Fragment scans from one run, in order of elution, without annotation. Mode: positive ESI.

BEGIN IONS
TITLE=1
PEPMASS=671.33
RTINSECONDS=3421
295.311 44
296.329 18
297.304 23
340.002 10
341.055 5
341.996 17
652.397 4
653.518 25
654.322 100
END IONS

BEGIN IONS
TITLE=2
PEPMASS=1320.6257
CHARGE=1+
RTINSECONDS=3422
611.693 21
612.743 19
613.705 14
628.961 31
629.811 40
630.773 27
631.776 18
810.787 100
811.728 29
955.866 31
1115.871 19
1116.905 57
1118.042 59
1303.073 23
END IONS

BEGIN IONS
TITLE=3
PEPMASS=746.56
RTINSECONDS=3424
184.060 11
603.638 9
604.818 20
605.572 100
END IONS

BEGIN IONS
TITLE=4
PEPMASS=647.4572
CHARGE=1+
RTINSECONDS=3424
479.270 6
535.333 100
591.395 59
647.459 10
END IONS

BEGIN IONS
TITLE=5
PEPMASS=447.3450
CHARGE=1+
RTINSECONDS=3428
85.111 25
99.133 22
141.125 84
149.056 5
289.118 100
307.170 34
429.453 5
END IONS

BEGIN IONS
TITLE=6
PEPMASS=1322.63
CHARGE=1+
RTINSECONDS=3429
432.340 13
536.614 17
630.730 15
739.794 13
760.624 19
770.815 25
786.675 23
810.896 60
811.818 34
812.733 100
813.738 50
954.907 17
1004.141 29
1304.081 23
END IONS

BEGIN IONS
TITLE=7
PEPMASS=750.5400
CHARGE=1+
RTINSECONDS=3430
91.054 4
95.085 5
105.069 4
119.085 5
184.073 100
185.076 23
186.077 8
203.179 4
266.284 4
292.299 4
361.273 14
364.260 7
387.288 30
390.275 7
END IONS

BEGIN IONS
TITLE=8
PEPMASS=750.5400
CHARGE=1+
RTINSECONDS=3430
184.085 18
185.081 4
359.283 5
361.290 21
364.274 92
387.332 32
390.300 100
392.309 21
609.595 6
732.612 34
END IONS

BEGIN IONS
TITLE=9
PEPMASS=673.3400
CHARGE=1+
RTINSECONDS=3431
295.293 10
296.369 15
299.338 2
342.081 5
343.109 7
512.554 2
654.901 15
656.143 100
656.854 3
END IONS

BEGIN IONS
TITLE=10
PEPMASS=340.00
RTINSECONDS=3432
91.008 3
104.016 2
105.024 2
121.019 3
124.022 2
130.991 36
196.983 9
216.989 2
218.984 6
230.020 3
263.011 3
276.042 39
309.994 2
340.004 100
END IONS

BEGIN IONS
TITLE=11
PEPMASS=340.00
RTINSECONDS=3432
104.048 17
121.124 3
124.069 3
131.019 5
197.094 4
217.009 3
219.085 14
263.072 28
276.063 100
283.350 4
305.329 2
323.323 5
END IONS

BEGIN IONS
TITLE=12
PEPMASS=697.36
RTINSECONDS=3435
283.332 27
305.356 9
340.076 8
424.334 7
452.324 8
573.492 21
585.481 12
599.712 13
639.781 10
641.643 39
662.705 10
678.794 33
679.698 100
680.509 80
END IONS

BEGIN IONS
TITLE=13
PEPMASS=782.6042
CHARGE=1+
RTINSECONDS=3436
184.097 100
599.640 8
640.763 3
641.616 39
705.634 13
706.676 10
723.553 52
END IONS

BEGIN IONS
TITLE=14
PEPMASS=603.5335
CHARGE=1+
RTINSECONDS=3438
93.069 14
95.085 59
97.101 32
107.085 14
109.101 43
111.117 19
121.101 43
123.117 19
135.117 46
149.132 23
163.148 9
247.242 21
265.252 47
603.533 100
END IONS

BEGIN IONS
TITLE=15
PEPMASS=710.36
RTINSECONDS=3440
267.330 22
283.309 45
297.362 36
311.332 13
607.706 17
608.646 24
652.672 17
653.614 60
654.596 84
657.776 13
667.683 27
691.743 53
692.695 100
693.624 34
END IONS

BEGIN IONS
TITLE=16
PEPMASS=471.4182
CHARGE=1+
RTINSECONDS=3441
145.081 3
173.098 22
201.117 100
202.116 8
204.174 7
219.102 11
243.166 5
415.347 5
429.443 2
442.532 3
453.446 5
END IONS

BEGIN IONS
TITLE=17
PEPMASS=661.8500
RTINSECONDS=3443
493.249 7
549.311 50
605.374 100
END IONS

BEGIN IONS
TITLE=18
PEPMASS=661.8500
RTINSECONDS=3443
549.391 12
550.384 4
605.491 100
606.456 34
643.706 3
END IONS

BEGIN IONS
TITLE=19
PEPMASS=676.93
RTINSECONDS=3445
184.129 9
308.286 12
364.146 14
367.292 7
369.343 19
537.440 12
593.413 17
616.576 9
620.787 24
621.438 100
640.594 8
644.716 8
658.638 90
659.563 48
END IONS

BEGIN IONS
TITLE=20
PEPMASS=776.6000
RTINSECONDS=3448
184.052 76
185.062 19
186.063 10
361.376 3
364.209 17
387.268 31
390.281 100
392.325 2
413.342 6
416.351 19
418.287 4
591.630 5
635.581 9
758.589 24
END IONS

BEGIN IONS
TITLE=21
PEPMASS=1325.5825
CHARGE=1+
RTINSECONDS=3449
538.616 7
539.719 5
760.717 9
761.836 4
768.978 3
769.852 5
770.638 3
774.693 4
786.706 100
787.756 51
788.761 16
1122.874 6
1166.194 3
1308.135 17
END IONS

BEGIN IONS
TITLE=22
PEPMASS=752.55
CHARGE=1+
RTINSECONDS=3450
363.358 27
364.308 37
365.292 42
366.280 20
387.333 8
388.358 16
389.345 15
390.276 100
391.280 7
392.303 17
393.309 8
394.297 5
611.593 41
734.627 38
END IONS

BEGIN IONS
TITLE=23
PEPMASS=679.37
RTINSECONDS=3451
305.351 12
322.046 82
323.321 54
567.435 3
623.454 14
660.796 10
661.749 27
662.406 100
END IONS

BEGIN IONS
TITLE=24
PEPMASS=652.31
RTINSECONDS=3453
283.271 100
295.308 5
297.232 5
340.096 2
341.384 3
509.269 12
594.495 2
596.474 4
633.675 6
634.671 30
635.495 18
END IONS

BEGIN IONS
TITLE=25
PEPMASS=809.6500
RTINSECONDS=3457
184.089 100
185.006 3
626.612 2
749.651 12
750.624 11
751.574 2
791.784 8
END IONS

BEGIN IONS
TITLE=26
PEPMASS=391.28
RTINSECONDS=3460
71.079 16
113.107 31
123.130 2
149.009 100
166.999 21
261.034 18
279.101 96
293.289 9
294.360 3
373.338 16
END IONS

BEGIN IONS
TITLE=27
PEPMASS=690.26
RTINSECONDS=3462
109.100 6
173.205 5
184.073 100
214.176 5
231.175 8
310.188 4
380.176 5
407.372 5
577.342 28
578.345 14
582.031 5
620.385 7
633.406 43
634.408 34
END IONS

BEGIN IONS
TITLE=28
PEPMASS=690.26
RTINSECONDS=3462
184.002 13
549.499 33
567.543 6
568.520 7
629.625 8
630.646 8
633.378 100
634.432 68
643.654 7
644.589 8
658.752 7
671.656 43
672.648 69
673.529 12
END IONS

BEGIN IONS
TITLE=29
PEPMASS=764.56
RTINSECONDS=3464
184.061 7
280.319 3
361.277 21
376.285 3
378.276 99
387.284 43
404.291 100
500.439 2
579.525 14
623.541 9
746.558 33
END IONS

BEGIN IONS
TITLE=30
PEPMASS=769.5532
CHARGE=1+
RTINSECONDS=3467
184.068 16
627.688 5
628.696 13
629.596 100
END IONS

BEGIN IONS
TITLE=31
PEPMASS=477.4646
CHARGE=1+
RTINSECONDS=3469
95.085 55
97.101 42
109.101 84
111.116 43
113.059 22
123.117 86
137.132 100
151.148 49
165.127 27
165.164 35
179.179 31
183.138 60
459.456 38
477.459 39
END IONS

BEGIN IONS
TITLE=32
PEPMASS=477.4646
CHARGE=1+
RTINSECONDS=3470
267.222 9
281.263 11
295.277 13
309.324 15
323.307 13
337.360 18
351.360 18
365.366 15
379.360 16
393.375 23
407.436 12
421.448 10
441.456 10
459.469 100
END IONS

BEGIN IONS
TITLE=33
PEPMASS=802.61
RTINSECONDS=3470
184.073 100
185.074 28
186.190 9
361.262 6
387.435 7
390.283 53
413.341 17
414.472 3
416.313 20
442.336 47
617.681 17
661.677 9
744.736 12
784.665 22
END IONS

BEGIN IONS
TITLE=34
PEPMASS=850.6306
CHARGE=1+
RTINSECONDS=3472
184.015 100
248.128 6
605.573 10
665.659 5
667.620 4
718.762 3
719.661 8
790.867 5
791.596 56
792.731 3
832.720 11
END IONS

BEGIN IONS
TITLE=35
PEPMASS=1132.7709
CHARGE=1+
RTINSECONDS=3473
262.212 3
309.305 6
610.585 4
628.634 83
646.726 17
720.722 8
721.693 12
790.801 7
808.458 5
952.723 16
970.625 25
1020.043 3
1114.334 11
1114.963 100
END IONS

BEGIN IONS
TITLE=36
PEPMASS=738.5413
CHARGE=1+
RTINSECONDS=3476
91.054 9
93.069 7
95.085 10
105.069 8
119.085 15
121.101 9
129.054 12
131.085 8
133.101 12
203.179 19
269.226 8
280.299 24
361.273 100
378.276 39
END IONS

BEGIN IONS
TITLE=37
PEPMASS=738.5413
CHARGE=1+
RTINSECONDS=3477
361.328 27
364.303 2
378.310 100
720.639 17
END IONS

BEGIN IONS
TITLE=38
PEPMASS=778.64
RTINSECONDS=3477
184.049 5
387.320 12
388.342 13
389.375 20
390.303 66
391.318 53
392.326 40
393.321 7
403.373 6
421.442 13
593.661 7
637.624 100
720.585 6
760.655 32
END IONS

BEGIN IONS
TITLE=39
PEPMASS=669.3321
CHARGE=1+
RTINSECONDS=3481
277.260 10
295.294 100
340.018 31
613.582 3
650.150 4
650.943 6
651.767 33
652.382 99
END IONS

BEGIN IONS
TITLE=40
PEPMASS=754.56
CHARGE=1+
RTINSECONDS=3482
266.282 3
267.272 3
363.435 2
364.335 79
365.295 100
366.273 47
389.339 22
390.351 48
391.324 38
392.306 6
613.602 25
711.595 2
735.643 5
736.634 37
END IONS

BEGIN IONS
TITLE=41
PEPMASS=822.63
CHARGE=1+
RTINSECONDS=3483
184.071 100
185.039 4
283.259 2
508.371 2
611.562 5
639.602 13
680.632 3
681.623 27
763.579 68
END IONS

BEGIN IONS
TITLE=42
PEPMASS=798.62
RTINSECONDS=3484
184.053 100
185.051 17
186.062 4
657.722 3
738.590 11
739.587 8
755.599 8
780.853 3
END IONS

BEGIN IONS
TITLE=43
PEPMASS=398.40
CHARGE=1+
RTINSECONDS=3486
338.377 100
352.394 2
END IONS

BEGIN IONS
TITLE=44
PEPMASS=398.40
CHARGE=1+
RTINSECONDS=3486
338.416 100
339.093 4
END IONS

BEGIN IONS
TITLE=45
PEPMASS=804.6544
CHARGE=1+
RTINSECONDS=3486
125.000 5
184.073 100
185.077 32
186.077 30
187.081 5
641.542 2
663.524 5
END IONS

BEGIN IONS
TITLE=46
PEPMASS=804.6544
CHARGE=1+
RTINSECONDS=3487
184.039 6
416.348 3
418.325 3
443.380 3
444.353 7
605.510 7
619.585 100
663.609 37
745.609 8
746.664 17
761.612 7
786.222 4
786.853 9
787.764 5
END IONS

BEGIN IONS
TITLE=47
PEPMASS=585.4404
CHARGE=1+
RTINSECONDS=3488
296.331 45
297.334 15
417.255 32
454.461 18
468.477 30
469.480 20
473.317 100
482.492 31
483.495 23
496.508 31
497.511 21
510.524 21
511.527 15
529.379 39
END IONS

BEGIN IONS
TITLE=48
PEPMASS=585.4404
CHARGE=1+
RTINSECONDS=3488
454.551 2
473.380 7
482.588 5
483.592 2
497.568 2
529.439 100
530.160 3
566.671 17
567.668 11
END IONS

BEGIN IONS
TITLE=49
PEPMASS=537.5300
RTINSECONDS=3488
254.247 3
271.274 3
281.295 38
282.279 100
299.305 74
310.310 4
327.336 3
537.535 10
END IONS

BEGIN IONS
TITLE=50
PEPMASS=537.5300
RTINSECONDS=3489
253.283 3
281.332 100
282.269 18
299.294 32
309.363 4
519.567 16
520.259 8
END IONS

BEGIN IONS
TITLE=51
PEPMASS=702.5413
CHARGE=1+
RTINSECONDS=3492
313.310 18
339.328 24
364.282 95
364.917 3
390.284 100
390.937 3
561.515 2
684.578 28
END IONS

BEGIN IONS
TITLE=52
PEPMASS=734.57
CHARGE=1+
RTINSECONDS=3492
184.043 100
266.252 22
591.538 4
592.580 6
593.557 50
716.669 3
END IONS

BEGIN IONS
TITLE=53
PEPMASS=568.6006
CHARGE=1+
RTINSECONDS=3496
296.331 3
312.325 2
550.591 4
551.595 1
568.600 100
END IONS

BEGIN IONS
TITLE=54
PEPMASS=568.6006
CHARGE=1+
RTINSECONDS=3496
532.687 7
550.695 100
551.680 55
END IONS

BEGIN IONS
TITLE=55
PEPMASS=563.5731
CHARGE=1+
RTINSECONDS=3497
123.110 20
125.122 17
137.105 20
139.130 15
151.118 42
153.101 12
179.155 20
193.174 37
207.250 11
519.630 14
527.607 42
544.952 10
545.609 100
546.561 26
END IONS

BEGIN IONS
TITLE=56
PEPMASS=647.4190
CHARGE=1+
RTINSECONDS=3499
423.171 7
479.233 40
535.296 81
591.358 100
647.421 66
END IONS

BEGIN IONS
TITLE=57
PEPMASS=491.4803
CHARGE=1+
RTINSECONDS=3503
95.085 59
97.101 38
109.101 94
111.116 35
113.059 100
123.116 93
137.096 42
137.132 80
151.111 33
151.148 67
155.106 46
165.163 42
179.143 33
491.479 74
END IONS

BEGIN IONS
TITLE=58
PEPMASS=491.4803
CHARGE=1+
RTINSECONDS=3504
225.123 15
253.228 18
267.256 19
281.243 23
295.246 20
309.279 23
323.306 24
337.336 21
351.332 19
365.325 20
393.392 22
407.387 20
473.497 100
474.420 20
END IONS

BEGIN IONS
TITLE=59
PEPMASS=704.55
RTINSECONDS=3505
184.073 100
185.077 8
227.200 66
255.231 11
283.263 14
311.293 71
313.273 35
314.276 57
315.279 28
339.289 55
340.292 94
341.295 62
364.258 10
365.264 13
END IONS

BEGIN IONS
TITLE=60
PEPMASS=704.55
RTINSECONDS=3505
311.350 12
313.347 8
314.308 11
339.357 15
340.336 24
341.363 16
364.341 71
365.343 100
366.306 56
390.350 43
391.333 69
392.333 48
563.642 53
686.676 58
END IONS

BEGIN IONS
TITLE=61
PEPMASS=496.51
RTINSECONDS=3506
100.075 4
123.116 3
142.122 5
156.138 8
422.473 6
440.208 5
450.465 3
478.494 10
496.505 100
END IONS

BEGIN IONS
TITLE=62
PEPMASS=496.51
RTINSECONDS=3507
123.116 7
149.157 3
167.186 7
191.241 3
436.493 3
440.371 6
443.506 9
450.544 4
461.491 100
462.471 2
478.538 35
479.525 44
END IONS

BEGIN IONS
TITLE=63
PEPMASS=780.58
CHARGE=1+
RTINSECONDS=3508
389.359 16
390.359 92
391.302 100
392.257 40
393.295 3
394.305 3
395.299 2
639.609 24
737.491 2
761.676 6
762.585 26
END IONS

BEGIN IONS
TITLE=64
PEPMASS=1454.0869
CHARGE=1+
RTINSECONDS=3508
184.073 100
287.988 5
313.274 11
315.687 5
339.288 21
364.262 8
389.304 21
390.279 7
520.478 5
564.666 5
701.286 5
789.279 5
890.704 6
1068.586 5
END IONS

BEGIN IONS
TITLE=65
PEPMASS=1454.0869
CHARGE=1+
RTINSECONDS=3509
364.199 19
389.281 12
390.268 8
392.302 2
561.507 7
611.620 9
702.521 31
734.553 5
752.525 100
778.615 3
924.838 12
950.777 4
974.833 10
1000.886 5
END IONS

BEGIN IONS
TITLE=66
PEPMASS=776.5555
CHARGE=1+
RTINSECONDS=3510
385.281 32
392.294 100
635.552 4
758.576 14
END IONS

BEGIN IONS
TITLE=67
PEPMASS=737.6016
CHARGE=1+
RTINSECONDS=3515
184.087 3
198.163 11
283.265 9
316.209 10
340.344 100
366.452 7
422.384 12
481.363 96
540.430 31
662.556 67
705.656 4
719.691 3
END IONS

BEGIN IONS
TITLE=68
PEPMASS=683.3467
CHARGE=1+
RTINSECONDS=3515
291.297 15
309.325 75
340.028 24
537.664 4
552.759 2
559.650 3
627.625 17
664.808 8
666.226 100
END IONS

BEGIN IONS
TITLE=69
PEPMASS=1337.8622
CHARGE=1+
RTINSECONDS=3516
630.607 18
770.762 80
772.684 100
796.805 15
797.747 29
800.697 28
898.806 30
954.888 36
971.497 48
973.018 26
1117.035 66
1134.885 32
1175.996 27
1320.190 82
END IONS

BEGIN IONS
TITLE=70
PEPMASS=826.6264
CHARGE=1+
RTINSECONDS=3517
184.045 100
307.268 14
309.250 18
641.648 4
767.549 7
808.792 3
END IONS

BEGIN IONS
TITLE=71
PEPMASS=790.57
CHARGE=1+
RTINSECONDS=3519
184.110 53
185.064 11
186.071 4
605.603 100
END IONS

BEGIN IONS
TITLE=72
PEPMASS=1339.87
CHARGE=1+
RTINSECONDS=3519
568.815 9
771.647 3
772.721 100
773.724 12
774.789 11
788.772 12
800.886 4
956.983 3
974.064 4
1118.658 11
1175.031 5
1177.782 3
1288.099 4
1321.955 13
END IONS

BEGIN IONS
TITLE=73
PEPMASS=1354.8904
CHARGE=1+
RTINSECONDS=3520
566.650 17
567.725 10
746.987 6
747.748 7
763.564 5
770.837 12
771.722 13
773.768 5
786.107 8
786.747 34
787.752 33
788.727 100
789.704 88
813.834 9
END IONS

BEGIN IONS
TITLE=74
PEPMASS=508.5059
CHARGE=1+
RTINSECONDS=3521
256.273 3
364.446 3
450.455 4
452.515 4
472.545 3
473.569 4
490.577 37
491.530 100
END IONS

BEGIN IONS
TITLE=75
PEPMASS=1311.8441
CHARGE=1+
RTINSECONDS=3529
566.700 11
744.769 11
746.662 100
772.701 20
774.830 4
788.682 44
872.580 5
1090.905 3
1108.848 8
1222.650 3
1280.094 4
1281.949 5
1293.527 6
1294.206 5
END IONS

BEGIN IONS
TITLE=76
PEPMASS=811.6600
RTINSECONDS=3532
184.075 100
627.695 4
628.630 4
751.603 26
752.648 26
753.748 5
793.807 8
794.920 2
END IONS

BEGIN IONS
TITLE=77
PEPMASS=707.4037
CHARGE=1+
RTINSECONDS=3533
184.061 6
322.023 34
333.357 26
350.300 3
351.389 100
566.616 4
651.493 3
688.523 4
689.746 22
690.452 61
END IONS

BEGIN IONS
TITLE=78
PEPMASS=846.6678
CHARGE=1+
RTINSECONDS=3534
184.038 29
309.283 2
659.666 3
660.753 6
661.646 42
705.609 100
786.709 3
787.532 13
788.644 32
828.767 5
END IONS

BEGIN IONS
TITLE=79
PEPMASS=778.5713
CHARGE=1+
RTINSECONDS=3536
294.351 2
361.284 13
364.262 13
387.313 40
389.364 17
390.307 45
392.306 100
415.337 6
418.319 62
419.045 2
637.587 34
760.636 31
END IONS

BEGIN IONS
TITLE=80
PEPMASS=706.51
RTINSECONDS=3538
184.146 35
322.125 23
323.188 5
351.406 100
357.256 7
563.576 6
564.687 7
565.736 54
647.572 6
650.664 8
661.812 7
688.747 36
689.857 24
690.531 64
END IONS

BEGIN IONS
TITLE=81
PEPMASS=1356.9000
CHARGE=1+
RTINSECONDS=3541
566.623 2
567.595 4
568.597 10
569.583 3
788.648 100
789.656 75
790.650 23
791.748 5
END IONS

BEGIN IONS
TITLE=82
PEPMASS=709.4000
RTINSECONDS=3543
322.121 14
323.084 10
324.031 17
351.357 55
352.361 24
353.348 30
563.707 3
651.755 2
653.584 11
690.005 2
690.926 10
692.255 100
END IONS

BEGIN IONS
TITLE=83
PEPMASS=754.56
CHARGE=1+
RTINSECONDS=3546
361.317 15
362.294 23
363.304 16
365.340 3
390.333 7
392.341 68
393.339 100
394.317 54
613.616 17
735.699 3
736.665 35
END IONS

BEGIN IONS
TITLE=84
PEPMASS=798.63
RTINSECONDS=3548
184.007 100
185.026 12
186.036 2
655.627 3
656.638 8
657.584 30
END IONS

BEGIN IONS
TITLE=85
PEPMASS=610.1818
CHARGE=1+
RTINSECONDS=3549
147.065 4
149.045 14
221.084 30
239.095 9
266.999 11
281.051 19
285.009 20
299.061 14
326.965 3
344.976 4
355.069 100
400.984 15
415.036 11
418.994 5
END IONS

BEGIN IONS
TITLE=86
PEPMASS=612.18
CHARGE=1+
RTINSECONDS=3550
149.045 22
221.084 36
223.081 14
239.095 12
281.051 16
283.048 14
285.009 19
287.006 15
299.061 13
355.069 63
356.070 39
357.067 100
402.981 20
417.034 14
END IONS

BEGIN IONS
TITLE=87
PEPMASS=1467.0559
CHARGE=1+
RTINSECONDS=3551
620.635 20
654.697 29
706.726 44
748.750 36
788.842 88
802.843 23
814.728 100
900.797 22
917.674 21
986.105 40
1155.967 21
1349.664 24
1434.414 25
1450.225 29
END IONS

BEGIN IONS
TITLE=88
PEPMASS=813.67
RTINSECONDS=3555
184.100 100
185.076 23
186.043 7
628.673 3
753.718 3
754.597 4
794.783 4
795.738 16
END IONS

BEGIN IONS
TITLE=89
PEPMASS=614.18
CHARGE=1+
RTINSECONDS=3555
149.045 18
221.084 22
222.084 11
223.080 24
268.995 11
283.047 16
287.006 21
301.058 12
355.069 22
356.070 24
357.067 100
358.067 40
359.065 61
404.979 14
END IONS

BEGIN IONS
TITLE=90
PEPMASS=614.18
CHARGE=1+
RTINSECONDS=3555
221.116 3
222.182 3
223.181 5
282.212 3
283.120 5
355.124 20
356.139 29
357.095 100
358.100 47
359.096 67
373.099 4
375.146 4
581.275 13
597.111 11
END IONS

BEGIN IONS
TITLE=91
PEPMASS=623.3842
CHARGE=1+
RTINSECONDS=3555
343.072 4
399.135 25
455.197 72
511.260 100
567.321 7
END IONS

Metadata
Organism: Homo sapiens
MS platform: LTQ Orbitrap Velos
Preparation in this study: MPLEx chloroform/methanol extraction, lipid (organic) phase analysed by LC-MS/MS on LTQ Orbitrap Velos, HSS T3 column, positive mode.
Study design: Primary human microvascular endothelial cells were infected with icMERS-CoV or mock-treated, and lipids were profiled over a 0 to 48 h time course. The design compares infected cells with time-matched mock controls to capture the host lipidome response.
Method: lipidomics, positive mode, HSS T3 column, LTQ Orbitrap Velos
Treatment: mock infection
Time: 48 h
Material: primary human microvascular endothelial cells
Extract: MPLEx chloroform phase (lipids)
Project: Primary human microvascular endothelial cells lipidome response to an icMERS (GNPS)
